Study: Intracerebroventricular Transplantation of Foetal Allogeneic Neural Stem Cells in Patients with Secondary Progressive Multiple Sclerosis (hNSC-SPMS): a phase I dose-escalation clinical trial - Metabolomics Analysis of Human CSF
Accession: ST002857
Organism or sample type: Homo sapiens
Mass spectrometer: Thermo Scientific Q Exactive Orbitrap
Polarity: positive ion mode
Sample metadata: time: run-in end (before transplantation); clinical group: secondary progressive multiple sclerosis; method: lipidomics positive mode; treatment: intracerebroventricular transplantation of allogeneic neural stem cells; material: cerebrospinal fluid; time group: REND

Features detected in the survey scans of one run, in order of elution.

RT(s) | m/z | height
221 | 155.118 | 2.2e4
221 | 778.230 | 1.8e4
222 | 902.816 | 5.6e4
222 | 838.786 | 4.6e4
222 | 876.800 | 4.5e4
222 | 156.158 | 3.4e4
222 | 302.305 | 2.2e4
222 | 188.128 | 2.1e4
222 | 186.113 | 1.9e4
222 | 213.160 | 1.9e4
224 | 968.770 | 5.8e4
224 | 852.800 | 5.6e4
224 | 559.494 | 3.0e4
224 | 424.364 | 2.1e4
225 | 199.144 | 2.2e4
225 | 167.118 | 2.1e4
225 | 201.160 | 2.0e4
225 | 643.211 | 2.0e4
225 | 777.233 | 1.9e4
226 | 141.139 | 1.2e5
226 | 321.315 | 5.7e4
226 | 462.294 | 4.6e4
226 | 297.243 | 2.7e4
226 | 453.225 | 2.4e4
226 | 394.346 | 2.4e4
226 | 154.123 | 2.3e4
226 | 229.002 | 2.2e4
226 | 288.253 | 2.0e4
226 | 226.144 | 1.9e4
227 | 485.273 | 3.0e5
227 | 437.273 | 2.9e5
227 | 420.246 | 1.2e5
227 | 937.861 | 1.2e5
227 | 972.898 | 8.8e4
227 | 483.272 | 7.5e4
227 | 299.164 | 7.4e4
227 | 173.096 | 5.0e4
227 | 480.323 | 4.2e4
227 | 1117.998 | 2.6e4
227 | 628.959 | 2.5e4
227 | 342.178 | 2.5e4
227 | 162.149 | 2.4e4
227 | 367.377 | 1.8e4
227 | 374.232 | 1.7e4
227 | 163.075 | 1.5e4
229 | 643.346 | 3.2e4
229 | 420.265 | 3.1e4
229 | 671.243 | 2.0e4
230 | 161.096 | 3.5e4
230 | 311.314 | 2.4e4
231 | 341.175 | 9.2e4
231 | 473.290 | 2.7e4
231 | 762.457 | 2.2e4
231 | 528.323 | 2.0e4
233 | 174.149 | 3.2e4
233 | 144.138 | 2.6e4
233 | 721.414 | 2.2e4
233 | 794.446 | 2.1e4
233 | 470.254 | 1.9e4
233 | 297.290 | 1.6e4
234 | 310.310 | 9.1e4
234 | 202.180 | 4.6e4
234 | 432.247 | 3.0e4
234 | 136.084 | 1.8e4
234 | 131.163 | 1.7e4
234 | 413.192 | 1.7e4
235 | 526.317 | 2.4e5
235 | 574.316 | 7.1e4
235 | 526.282 | 3.3e4
235 | 142.123 | 3.0e4
235 | 401.196 | 2.2e4
235 | 716.379 | 1.6e4
237 | 192.110 | 6.8e4
237 | 702.400 | 4.2e4
237 | 316.321 | 3.9e4
237 | 450.249 | 3.0e4
237 | 734.389 | 2.4e4
237 | 322.319 | 1.5e4
237 | 502.373 | 1.3e4
238 | 431.243 | 1.3e5
238 | 401.232 | 3.3e4
238 | 414.185 | 1.7e4
239 | 135.081 | 1.4e5
239 | 412.188 | 5.5e4
239 | 387.180 | 2.3e4
239 | 344.353 | 1.8e4
239 | 260.057 | 1.4e4
240 | 478.281 | 6.9e4
240 | 286.302 | 1.8e4
240 | 457.199 | 1.6e4
240 | 342.337 | 1.3e4
242 | 720.410 | 4.3e4
242 | 1286.187 | 1.6e4
246 | 477.189 | 3.8e4
246 | 538.316 | 3.3e4
246 | 396.175 | 1.6e4
246 | 288.066 | 1.4e4
247 | 461.290 | 1.4e5
247 | 527.320 | 8.1e4
247 | 660.353 | 6.9e4
247 | 575.320 | 2.7e4
247 | 421.250 | 2.1e4
247 | 694.987 | 1.4e4
247 | 449.149 | 1.4e4
248 | 378.199 | 9.6e4
248 | 394.180 | 5.3e4
248 | 285.154 | 1.4e4
250 | 205.004 | 4.9e4
250 | 170.154 | 4.3e4
250 | 449.273 | 3.3e4
250 | 227.083 | 2.8e4
250 | 204.117 | 1.7e4
250 | 432.237 | 1.6e4
250 | 661.617 | 1.4e4
251 | 413.232 | 4.0e4
251 | 467.243 | 3.2e4
251 | 493.259 | 3.1e4
251 | 768.410 | 1.9e4
252 | 241.173 | 2.1e4
253 | 210.121 | 2.4e5
253 | 454.236 | 1.9e4
255 | 396.229 | 9.8e4
255 | 201.072 | 2.1e4
256 | 438.276 | 5.4e4
256 | 383.222 | 2.8e4
257 | 462.161 | 9.5e4
257 | 184.189 | 7.9e4
257 | 642.342 | 7.8e4
257 | 220.103 | 5.0e4
257 | 264.148 | 4.9e4
257 | 501.233 | 3.5e4
257 | 203.093 | 3.1e4
257 | 239.101 | 2.4e4
257 | 647.459 | 1.8e4
257 | 221.087 | 1.8e4
257 | 223.121 | 1.5e4
259 | 378.218 | 7.9e4
259 | 184.170 | 4.6e4
259 | 156.138 | 2.3e4
259 | 722.506 | 1.7e4
260 | 448.269 | 1.1e5
260 | 419.226 | 4.8e4
260 | 248.035 | 2.8e4
260 | 160.046 | 2.6e4
260 | 419.207 | 2.2e4
260 | 319.055 | 2.1e4
260 | 229.002 | 1.6e4
261 | 169.170 | 2.9e5
261 | 435.142 | 8.6e4
261 | 278.128 | 4.7e4
261 | 437.237 | 4.2e4
261 | 437.139 | 4.0e4
261 | 397.142 | 2.9e4
261 | 442.179 | 2.0e4
261 | 417.131 | 1.9e4
261 | 433.109 | 1.9e4
263 | 262.150 | 2.4e5
263 | 419.262 | 2.0e5
263 | 130.159 | 1.5e5
263 | 204.117 | 3.3e4
263 | 512.416 | 2.3e4
263 | 238.105 | 2.2e4
263 | 185.086 | 1.8e4
264 | 430.259 | 4.2e4
264 | 266.120 | 2.9e4
264 | 379.130 | 2.0e4
264 | 479.186 | 1.8e4
266 | 628.959 | 2.5e4
266 | 220.139 | 1.9e4
268 | 274.274 | 7.2e4
268 | 441.176 | 4.9e4
268 | 257.168 | 3.9e4
268 | 265.143 | 2.9e4
268 | 552.209 | 2.7e4
268 | 661.358 | 2.7e4
268 | 694.988 | 2.3e4
268 | 136.940 | 2.2e4
268 | 288.066 | 2.1e4
268 | 316.920 | 2.1e4
268 | 614.483 | 1.9e4
268 | 301.045 | 1.8e4
268 | 221.045 | 1.7e4
269 | 167.154 | 9.2e4
269 | 226.180 | 5.8e4
269 | 490.316 | 3.8e4
269 | 457.153 | 3.4e4
269 | 170.165 | 2.5e4
269 | 520.186 | 2.3e4
269 | 469.093 | 2.2e4
269 | 359.186 | 2.2e4
269 | 220.170 | 2.0e4
269 | 245.186 | 1.9e4
269 | 382.950 | 1.9e4
269 | 265.124 | 1.9e4
270 | 482.405 | 3.7e4
270 | 463.163 | 3.5e4
270 | 525.189 | 3.0e4
270 | 221.135 | 1.6e4
270 | 203.063 | 1.4e4
272 | 436.234 | 1.7e5
272 | 271.051 | 6.2e4
272 | 590.426 | 1.6e4
273 | 418.222 | 1.9e5
273 | 198.205 | 1.3e5
273 | 290.082 | 1.1e5
273 | 360.208 | 6.6e4
273 | 193.007 | 4.4e4
273 | 502.236 | 3.6e4
273 | 597.011 | 2.6e4
273 | 517.211 | 2.1e4
273 | 479.142 | 1.7e4
274 | 252.167 | 5.5e4
274 | 549.235 | 2.0e4
274 | 496.421 | 1.9e4
274 | 231.068 | 1.9e4
274 | 131.163 | 1.9e4
274 | 399.165 | 1.6e4
276 | 444.150 | 2.5e4
276 | 417.131 | 2.2e4
276 | 479.285 | 2.1e4
276 | 540.447 | 1.8e4
277 | 228.020 | 5.7e4
277 | 204.020 | 4.5e4
277 | 468.265 | 3.3e4
277 | 342.337 | 2.6e4
277 | 570.458 | 2.4e4
277 | 248.051 | 2.4e4
278 | 247.051 | 2.5e5
278 | 504.208 | 4.1e4
278 | 218.010 | 3.0e4
280 | 290.269 | 4.5e4
280 | 170.173 | 3.4e4
280 | 198.185 | 2.6e4
280 | 311.314 | 2.0e4
280 | 679.367 | 1.9e4
280 | 776.232 | 1.7e4
280 | 300.168 | 1.5e4
281 | 467.262 | 1.4e5
281 | 226.144 | 1.8e4
282 | 460.128 | 2.8e4
283 | 678.364 | 5.1e4
283 | 212.037 | 3.3e4
285 | 459.186 | 1.4e5
285 | 475.164 | 7.5e4
285 | 478.139 | 6.5e4
285 | 473.265 | 6.2e4
285 | 209.201 | 5.7e4
285 | 256.184 | 5.3e4
285 | 230.248 | 4.3e4
285 | 451.120 | 3.7e4
285 | 259.097 | 2.6e4
285 | 343.295 | 2.2e4
285 | 459.285 | 2.0e4
286 | 218.107 | 2.2e5
286 | 177.044 | 1.9e5
286 | 260.154 | 1.8e5
286 | 241.086 | 1.7e5
286 | 221.123 | 1.7e5
286 | 237.138 | 1.5e5
286 | 159.033 | 1.5e5
286 | 235.122 | 1.4e5
286 | 218.070 | 1.4e5
286 | 342.071 | 1.3e5
286 | 301.045 | 1.3e5
286 | 175.064 | 1.3e5
286 | 140.002 | 1.3e5
286 | 279.185 | 1.2e5
286 | 217.111 | 1.1e5
286 | 277.169 | 1.0e5
286 | 161.066 | 1.0e5
286 | 146.154 | 1.0e5
286 | 158.049 | 1.0e5
286 | 177.080 | 1.0e5
286 | 249.254 | 1.0e5
286 | 279.112 | 9.0e4
286 | 326.094 | 8.5e4
286 | 247.114 | 8.2e4
286 | 216.091 | 7.9e4
286 | 319.056 | 7.8e4
286 | 261.155 | 7.8e4
286 | 361.041 | 7.6e4
286 | 235.238 | 7.0e4
286 | 303.078 | 6.7e4
286 | 241.123 | 6.4e4
286 | 380.073 | 6.4e4
286 | 199.076 | 6.3e4
286 | 237.101 | 6.1e4
286 | 198.080 | 5.7e4
286 | 258.138 | 5.7e4
286 | 204.090 | 5.1e4
286 | 199.039 | 5.0e4
286 | 236.073 | 4.8e4
286 | 266.145 | 4.6e4
286 | 217.012 | 4.4e4
286 | 282.123 | 4.2e4
286 | 524.372 | 3.9e4
286 | 201.109 | 3.7e4
286 | 222.065 | 3.4e4
286 | 239.126 | 3.2e4
286 | 519.343 | 2.9e4
286 | 216.981 | 2.7e4
286 | 368.425 | 2.4e4
287 | 178.050 | 2.9e5
287 | 220.028 | 2.5e5
287 | 181.029 | 2.4e5
287 | 197.022 | 2.3e5
287 | 140.986 | 2.2e5
287 | 158.011 | 2.1e5
287 | 161.014 | 2.1e5
287 | 140.996 | 1.7e5
287 | 263.134 | 1.7e5
287 | 155.996 | 1.6e5
287 | 182.022 | 1.6e5
287 | 165.051 | 1.5e5
287 | 225.109 | 1.5e5
287 | 157.975 | 1.4e5
287 | 175.985 | 1.3e5
287 | 185.083 | 1.2e5
287 | 180.045 | 1.1e5
287 | 160.017 | 1.1e5
287 | 216.053 | 1.1e5
287 | 379.075 | 1.0e5
287 | 241.036 | 1.0e5
287 | 360.044 | 9.1e4
287 | 158.973 | 8.9e4
287 | 176.983 | 8.7e4
287 | 160.007 | 8.7e4
287 | 216.028 | 8.6e4
287 | 319.018 | 8.4e4
287 | 238.061 | 7.8e4
287 | 179.048 | 7.3e4
287 | 201.097 | 7.2e4
287 | 143.055 | 7.1e4
287 | 142.991 | 6.5e4
287 | 237.064 | 6.0e4
287 | 159.970 | 5.8e4
287 | 202.228 | 5.3e4
287 | 143.981 | 5.2e4
287 | 216.017 | 5.0e4
287 | 496.340 | 4.9e4
287 | 172.976 | 4.7e4
287 | 221.160 | 4.3e4
287 | 202.129 | 3.9e4
287 | 241.026 | 3.8e4
287 | 236.043 | 3.2e4
287 | 284.331 | 3.1e4
289 | 183.010 | 2.7e5
289 | 175.001 | 1.4e5
289 | 247.167 | 1.3e5
289 | 261.181 | 6.2e4
289 | 257.933 | 6.1e4
289 | 240.028 | 6.0e4
289 | 204.994 | 5.5e4
289 | 239.978 | 5.5e4
289 | 176.997 | 5.5e4
289 | 177.981 | 5.1e4
289 | 185.008 | 4.1e4
290 | 146.165 | 3.5e4
291 | 154.120 | 4.2e4
291 | 140.105 | 3.6e4
291 | 362.958 | 3.1e4
